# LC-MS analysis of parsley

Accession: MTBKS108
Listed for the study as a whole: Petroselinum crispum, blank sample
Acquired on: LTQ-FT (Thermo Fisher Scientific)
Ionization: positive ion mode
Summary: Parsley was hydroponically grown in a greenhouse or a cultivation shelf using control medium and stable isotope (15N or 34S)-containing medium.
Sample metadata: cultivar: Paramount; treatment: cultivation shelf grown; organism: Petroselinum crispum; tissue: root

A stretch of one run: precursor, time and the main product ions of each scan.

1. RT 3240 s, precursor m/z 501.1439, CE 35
{145.1533, 6}; {162.9487, 25}; {253.2451, 11}; {271.2256, 5}; {286.1913, 6}; {288.0440, 7}; {303.0928, 19}; {307.1567, 5}; {314.3910, 9}; {320.3624, 8};
{321.0903, 24}; {322.2895, 4}; {324.9410, 18}; {339.1696, 20}; {355.2570, 5}; {359.3218, 5}; {371.0900, 6}; {372.0341, 4}; {373.2599, 4}; {380.4183, 5};
{384.2876, 5}; {415.3564, 6}; {418.6950, 4}; {427.1488, 7}; {427.9363, 6}; {436.1011, 6}; {456.3692, 5}; {457.4687, 18}; {464.5459, 10}; {469.1283, 4};
{471.4542, 5}; {476.6642, 5}; {481.4754, 4}; {482.5613, 50}; {483.3219, 100}

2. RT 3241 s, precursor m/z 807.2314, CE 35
{271.0835, 82}; {433.2029, 9}; {519.2022, 100}; {559.4421, 5}

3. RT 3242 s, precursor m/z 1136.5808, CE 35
{721.7222, 15}; {725.5743, 8}; {791.3581, 6}; {892.5900, 12}; {937.5316, 7}; {962.1112, 100}; {1073.7734, 8}; {1092.6125, 40}

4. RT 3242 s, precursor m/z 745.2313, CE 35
{271.0934, 100}; {433.1251, 23}; {565.3564, 4}; {583.3533, 12}; {727.3429, 4}

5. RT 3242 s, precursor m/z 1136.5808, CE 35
{490.3526, 24}; {546.3296, 75}; {633.1313, 39}; {678.4277, 29}; {757.8267, 48}; {940.6979, 94}; {1010.2278, 20}; {1071.3214, 94}; {1077.0680, 100}

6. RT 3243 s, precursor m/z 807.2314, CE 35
{271.0772, 79}; {272.1469, 12}; {433.1706, 8}; {519.2042, 100}; {520.1871, 20}; {559.2975, 7}

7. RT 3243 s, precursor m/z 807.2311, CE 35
{271.1750, 87}; {433.1633, 8}; {519.2253, 100}; {520.2090, 6}; {559.3454, 6}

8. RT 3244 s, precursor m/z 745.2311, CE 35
{271.0909, 100}; {433.2555, 23}; {583.3199, 13}; {727.2479, 7}

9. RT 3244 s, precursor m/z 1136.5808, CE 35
{345.4107, 19}; {676.2035, 19}; {743.9109, 60}; {761.6714, 13}; {771.4288, 19}; {868.1469, 52}; {872.5598, 58}; {948.7253, 32}; {951.3818, 31}; {960.4296, 63};
{986.4927, 20}; {1044.7197, 22}; {1052.1448, 44}; {1061.9235, 100}; {1093.7144, 93}; {1099.9104, 24}; {1117.4897, 23}; {1118.9077, 67}

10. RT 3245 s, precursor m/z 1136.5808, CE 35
{458.1377, 24}; {469.3343, 40}; {676.6310, 73}; {703.8594, 34}; {798.9763, 13}; {900.5336, 11}; {924.5662, 32}; {927.5476, 37}; {1099.6824, 26}; {1101.6509, 54};
{1119.6473, 100}

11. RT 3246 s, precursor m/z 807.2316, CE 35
{271.1154, 87}; {272.1520, 6}; {433.1911, 9}; {519.2159, 100}; {520.1735, 8}; {559.3990, 7}

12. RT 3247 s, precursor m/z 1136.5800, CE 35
{365.7498, 51}; {430.7859, 76}; {461.3905, 16}; {606.8799, 17}; {646.3377, 12}; {803.9977, 10}; {829.6487, 44}; {939.8805, 46}; {1032.0056, 13}; {1069.8578, 11};
{1081.6458, 72}; {1088.0179, 16}; {1107.5742, 17}; {1118.3514, 100}

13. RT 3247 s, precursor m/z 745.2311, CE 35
{271.1275, 100}; {272.1913, 26}; {433.1533, 24}; {434.1281, 8}; {583.2951, 12}; {584.3492, 6}

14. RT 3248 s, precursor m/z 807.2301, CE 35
{271.0741, 95}; {272.1745, 5}; {433.1592, 13}; {519.1782, 100}; {520.2244, 7}; {559.4424, 9}; {789.3981, 6}

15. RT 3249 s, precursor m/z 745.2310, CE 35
{271.1098, 100}; {272.1279, 21}; {433.1069, 19}; {434.1344, 7}; {583.2304, 13}; {584.2983, 8}; {727.3122, 5}

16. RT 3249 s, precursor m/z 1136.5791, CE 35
{510.5086, 34}; {654.5842, 8}; {715.7217, 28}; {765.7360, 14}; {794.7383, 30}; {841.3795, 29}; {917.9948, 17}; {941.8972, 51}; {989.7356, 69}; {1007.2808, 11};
{1027.0398, 19}; {1070.9941, 100}; {1071.6887, 14}; {1089.8394, 52}; {1104.4600, 31}; {1116.6643, 11}; {1118.4052, 74}; {1119.4773, 42}; {1122.1503, 64}

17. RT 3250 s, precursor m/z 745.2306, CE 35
{271.1209, 100}; {433.1711, 19}; {565.3336, 4}; {583.2462, 13}; {726.4269, 4}; {727.2787, 6}

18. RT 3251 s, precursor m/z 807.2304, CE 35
{271.0973, 100}; {272.0903, 4}; {433.1503, 8}; {519.1661, 99}; {520.2148, 7}; {559.2370, 12}

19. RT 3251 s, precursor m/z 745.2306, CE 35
{271.0885, 100}; {272.0923, 29}; {433.1415, 24}; {434.1025, 9}; {583.2330, 12}; {584.2896, 6}; {727.3726, 5}; {728.3709, 5}

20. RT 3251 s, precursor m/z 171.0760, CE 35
{72.0697, 6}; {83.9545, 5}; {89.0480, 38}; {109.1199, 6}; {111.0334, 6}; {113.0102, 9}; {125.0594, 8}; {126.0738, 11}; {128.9661, 19}; {129.9110, 100};
{135.1562, 4}; {142.9894, 33}; {153.0870, 39}; {154.0289, 31}; {156.1710, 5}

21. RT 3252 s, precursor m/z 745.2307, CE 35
{271.0950, 100}; {433.2178, 23}; {565.3020, 6}; {583.3209, 12}; {726.3550, 4}; {727.3654, 7}

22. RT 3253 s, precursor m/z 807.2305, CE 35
{271.0972, 100}; {433.0693, 6}; {519.1764, 97}; {520.1733, 8}; {559.3485, 15}; {788.3180, 6}

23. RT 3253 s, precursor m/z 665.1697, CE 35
{285.1786, 100}; {447.2370, 5}; {489.2354, 5}; {533.2004, 44}; {579.1696, 7}

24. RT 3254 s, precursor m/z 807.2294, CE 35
{271.1231, 100}; {433.1918, 4}; {519.1840, 92}; {559.2959, 14}; {789.3835, 7}

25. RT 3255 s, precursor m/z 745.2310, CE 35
{271.0931, 100}; {433.1609, 26}; {565.3128, 5}; {583.2953, 10}; {727.0949, 10}

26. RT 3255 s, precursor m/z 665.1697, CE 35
{285.1050, 100}; {447.0555, 6}; {489.2833, 4}; {533.2557, 48}; {579.1107, 7}

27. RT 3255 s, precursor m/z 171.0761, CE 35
{72.0328, 5}; {83.9174, 7}; {89.0643, 46}; {109.0918, 6}; {110.9461, 5}; {125.1026, 5}; {126.0387, 17}; {129.1582, 20}; {129.9408, 100}; {135.1368, 6};
{143.0850, 34}; {153.0202, 35}; {154.0253, 27}; {156.1845, 4}

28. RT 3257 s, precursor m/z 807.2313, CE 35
{271.1538, 100}; {433.1384, 4}; {519.1908, 93}; {520.3032, 5}; {559.2966, 25}

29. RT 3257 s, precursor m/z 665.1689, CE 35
{285.1295, 100}; {447.2378, 7}; {489.2898, 4}; {533.1658, 47}; {579.1904, 7}

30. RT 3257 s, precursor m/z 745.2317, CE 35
{271.1222, 100}; {433.2056, 24}; {583.2031, 12}; {726.4146, 6}; {727.3829, 7}

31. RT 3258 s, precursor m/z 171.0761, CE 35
{88.9913, 41}; {108.9740, 9}; {111.1248, 5}; {112.9438, 5}; {126.1170, 12}; {129.0043, 21}; {130.0242, 100}; {142.8712, 25}; {153.0193, 31}; {154.1174, 22}

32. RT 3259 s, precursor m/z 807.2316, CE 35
{271.1650, 100}; {519.1470, 95}; {559.3065, 17}; {789.3808, 4}

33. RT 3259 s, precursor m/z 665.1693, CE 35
{285.1094, 100}; {447.1543, 5}; {533.1666, 45}; {579.1299, 7}; {647.3358, 5}

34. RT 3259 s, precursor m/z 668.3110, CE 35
{275.1602, 9}; {284.8134, 24}; {286.2185, 24}; {347.3306, 9}; {359.8223, 34}; {400.1246, 12}; {420.0950, 10}; {435.5353, 10}; {467.1006, 9}; {502.9194, 13};
{508.5446, 19}; {511.4827, 14}; {520.3129, 100}; {521.2016, 12}; {534.3363, 13}; {535.3356, 53}; {538.3625, 32}; {539.3785, 31}; {546.2661, 15}; {571.7121, 21};
{578.8367, 11}; {579.6676, 18}; {580.5421, 10}; {585.2368, 23}; {588.5745, 16}; {592.3470, 38}; {593.3847, 26}; {601.8118, 11}; {602.9589, 8}; {606.3896, 22};
{624.0770, 10}; {631.7706, 14}; {636.3102, 26}; {649.7445, 38}; {650.4358, 47}; {651.1848, 21}

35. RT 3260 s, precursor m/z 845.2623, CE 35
{271.0413, 11}; {337.3255, 11}; {343.1677, 22}; {417.0377, 10}; {473.5255, 17}; {519.2568, 51}; {537.1901, 15}; {549.2759, 30}; {561.5053, 11}; {606.8182, 19};
{664.4030, 16}; {665.3298, 12}; {680.4608, 11}; {683.4886, 10}; {684.4885, 11}; {687.3808, 24}; {711.0420, 24}; {715.5430, 16}; {716.3122, 22}; {729.3833, 12};
{731.7759, 17}; {742.3350, 12}; {759.1953, 18}; {767.6606, 20}; {768.5263, 65}; {778.6950, 13}; {794.3654, 15}; {801.4417, 46}; {808.5042, 18}; {811.0577, 24};
{812.5670, 11}; {813.4310, 17}; {814.6937, 13}; {815.4360, 23}; {826.4276, 85}; {827.3895, 100}

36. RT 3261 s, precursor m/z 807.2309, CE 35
{271.1532, 100}; {313.2256, 5}; {519.1146, 89}; {559.3630, 22}

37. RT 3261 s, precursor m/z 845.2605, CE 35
{271.1275, 68}; {348.3789, 15}; {379.0711, 15}; {465.3564, 18}; {519.4216, 34}; {524.0831, 24}; {549.0879, 25}; {551.3162, 15}; {577.6923, 16}; {654.6078, 28};
{666.5513, 35}; {677.5361, 17}; {682.5538, 39}; {687.4434, 40}; {698.5665, 16}; {712.3940, 31}; {715.3863, 15}; {716.2277, 41}; {732.2932, 14}; {735.0762, 14};
{751.2918, 18}; {759.3688, 27}; {768.5140, 17}; {772.3266, 14}; {776.6408, 17}; {785.4504, 22}; {799.8622, 13}; {801.1066, 67}; {812.4890, 19}; {813.2912, 14};
{814.5978, 18}; {825.9631, 25}; {826.5896, 92}; {827.3881, 100}; {830.6462, 36}; {832.3693, 48}

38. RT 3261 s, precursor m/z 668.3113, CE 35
{274.3109, 36}; {286.2064, 16}; {286.8736, 14}; {288.2096, 43}; {291.7535, 15}; {321.9401, 13}; {337.3105, 42}; {387.1089, 13}; {390.4038, 15}; {393.0986, 16};
{424.9237, 13}; {431.2925, 15}; {500.2841, 13}; {508.6052, 18}; {514.5688, 24}; {520.4476, 100}; {521.4412, 62}; {535.0261, 17}; {536.3107, 26}; {538.5972, 15};
{539.4617, 67}; {555.9585, 12}; {572.3834, 16}; {579.2620, 28}; {588.6343, 12}; {592.5345, 35}; {594.6284, 14}; {604.6866, 16}; {606.3738, 23}; {622.3169, 27};
{624.6595, 12}; {638.1523, 15}; {649.6108, 95}; {650.5128, 89}; {651.3188, 61}; {662.0450, 14}

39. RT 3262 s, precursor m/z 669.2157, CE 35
{264.9602, 7}; {271.1807, 28}; {286.2580, 5}; {292.3390, 5}; {311.0717, 6}; {323.3383, 15}; {339.0336, 6}; {340.1909, 8}; {341.1610, 8}; {391.1427, 4};
{419.3814, 4}; {433.3079, 22}; {439.4933, 5}; {445.3057, 4}; {474.9005, 30}; {475.7344, 6}; {506.5102, 5}; {512.9397, 5}; {515.7538, 6}; {521.7039, 25};
{523.4760, 5}; {539.4427, 8}; {540.3278, 9}; {548.3791, 17}; {576.5759, 12}; {593.4666, 13}; {610.4263, 5}; {621.2446, 6}; {623.4279, 7}; {624.7092, 8};
{633.3487, 9}; {641.4717, 6}; {650.5532, 54}; {651.3585, 100}

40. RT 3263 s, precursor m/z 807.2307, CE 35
{271.1418, 100}; {519.2023, 89}; {541.1755, 4}; {559.2853, 20}; {789.2648, 5}
